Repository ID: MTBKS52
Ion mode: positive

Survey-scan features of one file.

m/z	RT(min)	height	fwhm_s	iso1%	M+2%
142.963	0.08	1.5e1	4	-	-
107.075	0.08	6.1e0	8	-	-
158.006	0.09	1.1e1	2	-	-
114.976	0.11	9.9e0	6	-	-
241.887	0.13	6.1e0	9	-	-
102.097	0.14	1.6e1	5	-	-
143.965	0.15	1.5e1	5	-	-
130.007	0.15	5.1e0	4	-	-
118.943	0.17	8.8e0	4	-	-
185.991	0.19	1.4e1	5	-	-
107.070	0.19	5.1e0	3	-	-
155.007	0.20	3.3e1	7	-	-
158.968	0.21	4.3e1	6	-	-
143.961	0.21	1.7e1	3	-	-
130.972	0.22	3.4e1	22	-	-
114.975	0.23	1.2e1	4	-	-
140.958	0.27	4.1e0	3	-	-
107.953	0.28	9.1e0	6	-	-
139.971	0.31	1.2e1	5	-	-
297.096	0.32	7.1e0	5	-	-
142.969	0.33	1.5e1	5	-	-
118.944	0.36	8.7e0	3	-	-
258.899	0.36	8.1e0	4	-	-
128.954	0.41	1.8e1	3	-	-
111.022	0.41	6.1e0	6	-	-
241.887	0.41	5.1e0	4	-	-
100.934	0.41	5.1e0	3	-	-
117.941	0.42	1.5e1	15	-	-
118.953	0.42	6.6e0	5	-	-
128.034	0.42	5.1e0	5	-	-
128.958	0.43	2.1e1	5	-	-
186.964	0.43	1.6e1	8	-	-
111.973	0.46	4.1e0	7	-	-
185.985	0.47	1.4e1	5	-	-
155.004	0.51	3.0e1	19	-	-
107.070	0.52	5.1e0	5	-	-
102.013	0.52	5.1e0	4	-	-
128.957	0.53	2.4e1	7	-	-
118.947	0.55	1.1e1	4	-	-
139.024	0.55	9.1e0	6	-	-
142.962	0.57	1.5e1	5	-	-
186.962	0.57	1.5e1	4	-	-
201.011	0.57	1.2e1	3	-	-
102.021	0.57	5.1e0	3	-	-
146.940	0.58	5.5e0	3	-	-
145.933	0.59	1.4e1	5	-	-
102.093	0.60	1.8e1	4	-	-
139.964	0.62	1.6e1	4	-	-
143.956	0.62	1.1e1	5	-	-
158.964	0.63	3.4e1	3	-	-
201.020	0.63	1.0e1	4	-	-
107.951	0.63	7.5e0	4	-	-
112.108	0.65	6.1e0	3	-	-
158.967	0.66	3.8e1	4	-	-
143.962	0.66	1.6e1	11	-	-
102.098	0.66	1.6e1	8	-	-
129.146	0.66	1.0e1	4	-	-
130.972	0.67	2.8e1	15	-	-
155.009	0.67	2.1e1	7	-	-
146.169	0.69	2.9e1	4	-	-
148.053	0.69	1.5e1	3	-	-
100.027	0.70	4.2e1	4	-	-
300.908	0.70	3.9e1	4	-	-
416.875	0.70	3.8e1	3	-	-
242.007	0.70	2.5e1	4	-	-
483.861	0.70	2.2e1	3	-	-
682.832	0.70	2.2e1	3	-	-
105.003	0.70	1.7e1	4	-	-
153.951	0.70	1.5e1	3	-	-
215.921	0.71	4.4e1	4	-	-
644.859	0.71	3.9e1	4	-	-
441.883	0.71	3.8e1	3	-	-
123.045	0.71	3.7e1	4	-	-
147.056	0.71	3.5e1	4	-	-
528.883	0.71	3.4e1	4	-	-
701.798	0.71	3.1e1	3	-	-
149.957	0.71	3.1e1	5	-	-
156.015	0.71	1.9e1	4	-	-
759.816	0.71	1.0e1	3	-	-
263.938	0.72	4.1e1	3	-	-
151.952	0.72	2.4e1	5	-	-
117.951	0.72	2.0e1	2	-	-
784.797	0.72	1.0e1	4	-	-
127.029	0.73	3.5e1	4	-	-
116.989	0.73	1.7e1	4	-	-
257.951	0.73	1.0e1	3	-	-
105.966	0.74	2.0e1	2	-	-
1108.482	0.77	4.4e1	2	-	-
1292.374	0.78	4.6e1	3	-	-
1125.473	0.79	4.3e1	3	-	-
989.542	0.79	4.2e1	2	-	-
1133.461	0.79	3.7e1	2	-	-
1378.340	0.79	3.7e1	2	-	-
1450.319	0.79	3.5e1	2	-	-
1326.371	0.79	2.9e1	4	-	-
133.065	0.83	3.1e1	2	-	-
204.877	0.83	2.2e1	3	-	-
188.020	0.85	1.0e1	2	-	-
118.089	0.87	4.6e1	3	-	-
127.046	0.87	2.0e1	4	-	-
521.915	0.87	1.7e1	3	-	-
203.053	0.88	3.1e1	3	-	-
202.958	0.88	1.4e1	5	-	-
1579.995	0.93	2.9e1	3	-	-
106.051	0.93	1.6e1	5	-	-
115.042	0.94	3.2e1	6	-	-
1228.380	0.94	2.4e1	3	-	-
631.148	0.94	1.9e1	4	-	-
1080.272	0.95	3.2e1	4	-	-
204.094	0.95	2.9e1	4	-	-
189.041	0.95	2.5e1	4	-	-
149.069	0.95	1.9e1	4	-	-
382.727	0.95	1.6e1	5	-	-
850.248	0.95	1.2e1	3	-	-
883.759	0.96	4.1e1	4	107	-
708.207	0.96	2.9e1	3	-	-
1741.563	0.96	1.3e1	2	-	-
525.660	0.96	3.1e1	5	-	-
138.061	0.96	2.6e1	5	-	-
146.094	0.96	2.6e1	3	-	-
559.094	0.96	2.2e1	5	-	-
294.015	0.96	1.9e1	5	-	-
189.048	0.96	1.8e1	10	-	-
134.048	0.97	3.8e1	8	-	-
414.051	0.97	3.2e1	4	-	-
1178.259	0.97	2.1e1	3	-	-
741.170	0.97	1.6e1	4	-	-
370.087	0.97	1.6e1	4	-	-
837.138	0.99	4.5e1	5	-	-
531.065	0.99	3.1e1	4	-	-
836.133	1.00	4.3e1	7	-	-
776.109	1.00	3.9e1	4	-	-
463.074	1.00	2.2e1	5	-	-
740.152	1.00	2.0e1	2	-	-
433.022	1.01	2.1e1	4	-	-
494.006	1.01	1.9e1	4	-	-
102.059	1.01	1.1e1	7	-	-
105.113	1.01	9.1e0	7	-	-
386.037	1.01	5.1e0	4	-	-
210.946	1.02	1.5e1	5	-	-
102.091	1.02	1.1e1	5	-	-
499.114	1.03	2.0e1	6	-	-
843.162	1.03	1.2e1	4	-	-
486.033	1.04	1.4e1	4	-	-
603.084	1.04	1.1e1	3	-	-
129.021	1.04	8.1e0	5	-	-
219.019	1.04	5.1e0	3	-	-
247.046	1.06	3.6e1	6	-	-
141.963	1.07	2.5e1	5	-	-
185.011	1.07	2.7e1	6	-	-
368.013	1.07	1.3e1	5	-	-
107.071	1.08	5.1e0	4	-	-
494.020	1.09	1.2e1	5	-	-
189.042	1.10	2.5e1	9	-	-
434.020	1.12	8.2e0	7	-	-
110.019	1.12	6.1e0	4	-	-
118.087	1.12	3.8e1	6	-	-
139.040	1.12	2.8e1	5	-	-
101.031	1.12	6.1e0	5	-	-
130.973	1.13	1.1e1	5	-	-
364.055	1.13	8.9e0	4	-	-
363.002	1.14	3.8e1	6	-	-
333.971	1.14	1.1e1	7	-	-
116.072	1.14	9.9e0	4	-	-
277.034	1.15	4.5e1	4	-	-
148.065	1.16	4.6e1	9	-	-
383.083	1.17	2.7e1	7	-	-
276.124	1.18	3.9e1	5	-	-
130.969	1.18	1.3e1	10	-	-
487.038	1.18	9.1e0	3	-	-
397.053	1.19	1.2e1	5	-	-
175.120	1.19	6.6e0	6	-	-
104.111	1.20	4.3e1	10	-	-
358.953	1.20	9.1e0	5	-	-
185.944	1.22	1.4e1	4	-	-
558.105	1.23	5.7e0	3	-	-
113.967	1.23	2.5e1	13	-	-
115.038	1.23	1.1e1	5	-	-
102.096	1.23	1.1e1	5	-	-
397.043	1.24	1.6e1	3	-	-
127.041	1.24	1.6e1	6	-	-
128.070	1.24	6.1e0	4	-	-
175.127	1.25	8.1e0	4	-	-
131.940	1.25	5.9e0	8	-	-
152.063	1.26	2.2e1	5	-	-
385.096	1.26	5.1e0	6	-	-
396.039	1.28	2.4e1	4	-	-
127.045	1.28	1.9e1	6	-	-
543.091	1.29	2.1e1	4	-	-
101.028	1.29	1.9e1	3	-	-
130.052	1.29	2.9e1	3	-	-
160.105	1.29	7.1e0	4	-	-
115.043	1.30	2.1e1	7	-	-
109.032	1.30	1.0e1	4	-	-
277.038	1.31	4.6e1	6	-	-
136.063	1.31	4.6e1	3	-	-
161.094	1.31	4.2e1	4	-	-
365.101	1.32	2.0e1	4	-	-
463.999	1.34	1.0e1	5	-	-
130.975	1.34	1.1e1	9	-	-
